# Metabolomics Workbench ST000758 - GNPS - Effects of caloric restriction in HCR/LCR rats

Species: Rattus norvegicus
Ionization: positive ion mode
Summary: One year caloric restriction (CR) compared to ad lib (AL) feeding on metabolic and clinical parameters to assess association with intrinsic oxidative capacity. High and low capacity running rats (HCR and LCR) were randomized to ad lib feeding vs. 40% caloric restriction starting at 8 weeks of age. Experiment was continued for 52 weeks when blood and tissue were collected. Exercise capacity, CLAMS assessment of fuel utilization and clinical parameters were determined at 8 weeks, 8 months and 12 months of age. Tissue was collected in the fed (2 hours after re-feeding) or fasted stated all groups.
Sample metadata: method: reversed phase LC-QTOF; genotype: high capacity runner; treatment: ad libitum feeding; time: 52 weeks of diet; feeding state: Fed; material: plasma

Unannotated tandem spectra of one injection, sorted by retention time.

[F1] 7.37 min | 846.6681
184.0740|12.8 / 788.6139|100.0

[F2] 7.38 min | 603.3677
88.1130|100.0 / 89.1240|9.5 / 243.2098|15.7 / 369.3537|96.7 / 370.3449|29.0 / 370.3590|80.7 / 491.1826|44.6 / 543.4341|46.9
586.4172|12.2

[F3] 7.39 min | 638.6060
161.0966|4.9 / 203.1074|6.8 / 223.0511|4.4 / 271.2074|3.1 / 279.1176|4.1 / 283.2632|13.6 / 311.2943|10.4 / 335.1762|4.9
369.3528|7.3 / 453.1270|4.2 / 473.3986|9.1 / 490.4042|8.2 / 509.1824|18.7 / 529.4606|21.8 / 565.2519|14.7 / 621.3109|75.0
638.6089|100.0

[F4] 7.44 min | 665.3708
159.0830|8.4 / 215.1436|12.7 / 241.0642|6.6 / 259.0701|10.0 / 271.2028|4.3 / 279.1199|7.6 / 305.0376|6.1 / 315.1345|4.2
353.1811|8.6 / 361.0954|16.2 / 369.3446|4.2 / 417.1614|11.5 / 511.2020|16.8 / 567.2687|100.0 / 623.3256|51.7 / 648.5418|4.4
648.5645|5.0 / 665.3750|66.9

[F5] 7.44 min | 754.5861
333.2062|4.4 / 351.2158|4.6 / 369.3513|70.4 / 370.3560|3.3 / 613.5536|52.4 / 701.5497|4.3 / 719.5555|18.6 / 737.5518|4.5
754.5813|100.0

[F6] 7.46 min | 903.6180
219.1731|30.2 / 362.1757|4.7 / 525.2872|4.5 / 564.3409|6.1 / 581.3500|7.1 / 594.4558|4.2 / 596.4694|5.7 / 632.3280|6.5
686.3851|4.8 / 687.3797|5.9 / 742.4412|5.5 / 743.4528|9.3 / 799.5107|40.8 / 816.6333|24.6 / 850.7017|100.0 / 868.7110|7.8

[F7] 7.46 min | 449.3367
59.0638|97.0 / 419.3181|59.7 / 449.3406|100.0

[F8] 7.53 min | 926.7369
573.4858|16.0 / 575.5029|5.6 / 591.5001|4.6 / 617.4576|6.0 / 873.6957|100.0 / 891.7068|26.9 / 926.7362|56.0

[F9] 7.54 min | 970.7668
313.2670|1.0 / 575.4996|3.8 / 576.5052|1.5 / 577.5201|2.8 / 639.5038|1.2 / 653.5182|1.1 / 661.4729|1.9 / 661.4952|1.5
667.5939|1.0 / 667.6117|0.8 / 765.5861|1.3 / 767.5692|0.9 / 795.6047|0.8 / 809.6091|1.2 / 817.6422|2.1 / 835.6368|1.2
866.6419|0.9 / 877.7150|0.9 / 899.7050|8.4 / 910.6730|1.0 / 917.7173|20.3 / 935.6713|1.2 / 935.7313|10.3 / 952.7423|1.3
952.7664|1.3 / 953.6848|1.2 / 970.7725|100.0

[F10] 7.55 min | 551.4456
111.1193|4.6 / 149.1357|4.9 / 165.0854|5.4 / 165.1660|9.9 / 175.1436|6.8 / 183.1043|11.8 / 369.3522|100.0 / 431.1989|4.7
533.5508|6.6 / 551.4387|22.3

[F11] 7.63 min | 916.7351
184.0729|5.8 / 313.2745|5.1 / 547.4529|12.6 / 549.4808|37.0 / 573.4783|7.4 / 575.5037|26.9 / 587.5052|6.9 / 589.4893|9.3
605.4795|11.7 / 619.4471|13.8 / 625.4522|9.1 / 643.4468|8.9 / 663.4592|9.4 / 722.5021|5.1 / 781.6276|6.7 / 815.6254|16.6
837.6407|5.5 / 839.4761|9.7 / 856.5404|18.1 / 863.6617|32.7 / 863.7087|82.6 / 863.7478|13.1 / 881.6910|100.0 / 898.6665|6.7
898.7130|16.7 / 899.4417|8.6 / 899.6428|5.7 / 899.7047|77.0

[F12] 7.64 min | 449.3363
59.0631|100.0 / 410.3026|10.6 / 410.3434|10.6 / 419.3129|96.4 / 423.0498|14.3 / 428.3233|14.4 / 449.3304|97.5

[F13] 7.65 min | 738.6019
317.2116|7.6 / 335.2226|5.8 / 369.3520|100.0 / 370.3538|5.7 / 685.5569|5.3 / 703.5658|15.6 / 738.5980|51.6

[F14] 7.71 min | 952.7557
184.0749|4.5 / 573.4855|8.9 / 575.5041|7.0 / 599.4981|4.5 / 643.4761|5.5 / 663.4497|4.4 / 899.7094|100.0 / 917.7292|14.9
952.7571|43.0

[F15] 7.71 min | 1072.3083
267.0007|2.0 / 281.0513|2.3 / 299.0577|1.1 / 341.0186|4.5 / 355.0685|10.3 / 359.0258|1.0 / 371.1065|10.9 / 415.0327|1.1
429.0897|5.6 / 429.1090|1.1 / 445.1211|9.8 / 503.0919|0.7 / 503.1176|2.8 / 577.1163|1.0 / 593.1566|0.8 / 608.3985|1.0
663.4401|2.9 / 664.4588|9.4 / 665.4306|0.8 / 665.4644|5.2 / 680.4745|0.8 / 680.5038|0.8 / 681.4949|1.2 / 799.1736|1.5
1010.6266|1.3 / 1021.2273|1.7 / 1037.2737|8.7 / 1072.2952|100.0

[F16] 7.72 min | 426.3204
86.1008|1.8 / 118.9187|1.4 / 162.9493|17.8 / 180.9682|2.6 / 240.0269|2.0 / 264.2654|16.9 / 294.1993|3.3 / 409.3505|5.1
417.3154|23.3 / 426.3177|100.0

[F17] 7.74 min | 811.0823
184.0736|56.8 / 577.5076|4.2 / 626.5757|7.5 / 627.5838|66.0 / 750.5745|17.9 / 751.5807|100.0 / 790.6306|16.2 / 791.6292|6.5
808.5888|6.6

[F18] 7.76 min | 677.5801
59.0635|17.7 / 189.1647|2.7 / 243.2081|1.8 / 291.2017|6.9 / 369.3516|20.2 / 383.3407|3.1 / 579.5372|2.5 / 659.5261|6.1
659.5448|1.0 / 677.5710|100.0

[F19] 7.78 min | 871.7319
184.0734|13.4 / 813.6823|100.0 / 871.7300|21.9

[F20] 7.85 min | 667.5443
135.1164|2.6 / 147.1181|4.4 / 161.1329|2.3 / 175.1453|3.5 / 243.2079|2.1 / 257.2238|2.4 / 299.1995|5.7 / 311.2913|3.0
367.3405|5.2 / 369.3524|47.0 / 667.5449|100.0

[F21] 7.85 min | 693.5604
135.1179|4.6 / 147.1131|3.4 / 161.1309|3.3 / 175.1492|6.2 / 215.1831|5.5 / 243.2076|4.0 / 367.3309|12.0 / 369.3485|72.9
370.3545|9.9 / 691.3481|3.1 / 693.5563|100.0

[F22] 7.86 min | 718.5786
184.0777|2.4 / 315.1947|12.4 / 367.3461|2.0 / 369.3510|44.2 / 370.3591|3.1 / 683.5397|11.4 / 701.5441|7.4 / 718.5729|100.0

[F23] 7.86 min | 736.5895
333.2083|5.7 / 351.2149|3.7 / 369.3514|89.7 / 439.3387|6.5 / 463.3405|16.7 / 575.5013|11.8 / 701.5477|8.3 / 701.5751|4.0
719.5526|4.6 / 736.5965|100.0

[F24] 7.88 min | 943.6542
163.1172|5.0 / 217.1585|5.0 / 219.1736|64.6 / 317.2559|3.4 / 320.1259|4.0 / 339.2979|3.5 / 346.1865|3.2 / 390.2082|4.3
564.3456|11.2 / 575.4995|5.4 / 576.5067|5.7 / 580.3445|3.7 / 632.3319|6.4 / 652.4393|6.4 / 700.4175|3.6 / 740.4365|4.4
742.4393|5.2 / 743.4544|5.4 / 782.5180|15.1 / 783.5122|3.4 / 799.5118|32.6 / 812.5080|4.9 / 826.5335|10.4 / 890.7017|6.8
908.7028|10.4 / 908.7283|3.6 / 926.7332|3.9 / 943.6627|100.0

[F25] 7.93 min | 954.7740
645.4883|4.2 / 901.7258|100.0 / 919.7354|13.9 / 954.7667|47.8

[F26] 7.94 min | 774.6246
69.0461|1.9 / 165.0897|1.7 / 184.0727|9.8 / 313.2724|2.8 / 337.2774|1.6 / 369.3486|9.1 / 370.3469|1.8 / 391.2799|1.4
475.3374|2.8 / 477.3563|11.9 / 501.3572|28.4 / 503.3703|2.0 / 575.5035|7.1 / 601.5149|1.2 / 633.5828|2.1 / 721.5507|1.3
739.5316|2.2 / 739.5612|2.4 / 756.5459|2.5 / 757.5922|26.7 / 774.6253|100.0

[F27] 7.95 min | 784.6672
184.0733|9.3 / 264.2685|22.4 / 369.3492|8.8 / 586.5909|10.3 / 604.6005|39.3 / 622.6175|6.8 / 643.5980|16.1 / 766.6509|100.0

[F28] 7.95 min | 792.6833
88.1132|100.0 / 184.0725|39.7 / 185.0755|15.6 / 264.2727|14.5 / 369.3465|13.6 / 369.3651|8.1 / 493.3601|9.4 / 519.3578|6.7
519.3759|10.1 / 577.5217|30.3 / 603.5450|7.4 / 612.6146|7.5 / 757.6022|8.3

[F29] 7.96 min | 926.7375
277.2198|2.2 / 281.1846|1.8 / 351.2543|1.7 / 549.4924|4.8 / 570.4584|1.7 / 573.4747|3.6 / 575.5026|18.2 / 589.4758|3.7
589.4969|1.8 / 591.4967|1.9 / 593.4561|1.8 / 597.4856|3.2 / 611.4728|6.6 / 613.4838|5.0 / 629.4799|2.1 / 635.4571|4.2
663.5057|3.1 / 767.5771|3.1 / 791.5975|2.6 / 821.6144|2.0 / 833.6496|2.0 / 855.6927|1.8 / 873.6989|25.2 / 891.7063|32.8
908.7313|2.7 / 909.6822|1.6 / 909.7167|5.0 / 926.7316|100.0

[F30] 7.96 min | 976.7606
313.2684|1.8 / 339.2905|2.1 / 475.3478|1.9 / 575.4887|2.3 / 599.5009|21.1 / 601.5228|2.2 / 615.5032|2.0 / 621.4905|3.0
623.4979|4.5 / 625.5092|6.3 / 637.4722|2.7 / 639.5063|2.3 / 643.4687|2.2 / 647.4983|1.7 / 661.4717|1.8 / 661.4954|2.8
791.5843|3.1 / 831.6624|1.9 / 883.6855|1.7 / 923.7091|38.4 / 941.7166|25.3 / 959.7067|2.3 / 976.7484|100.0
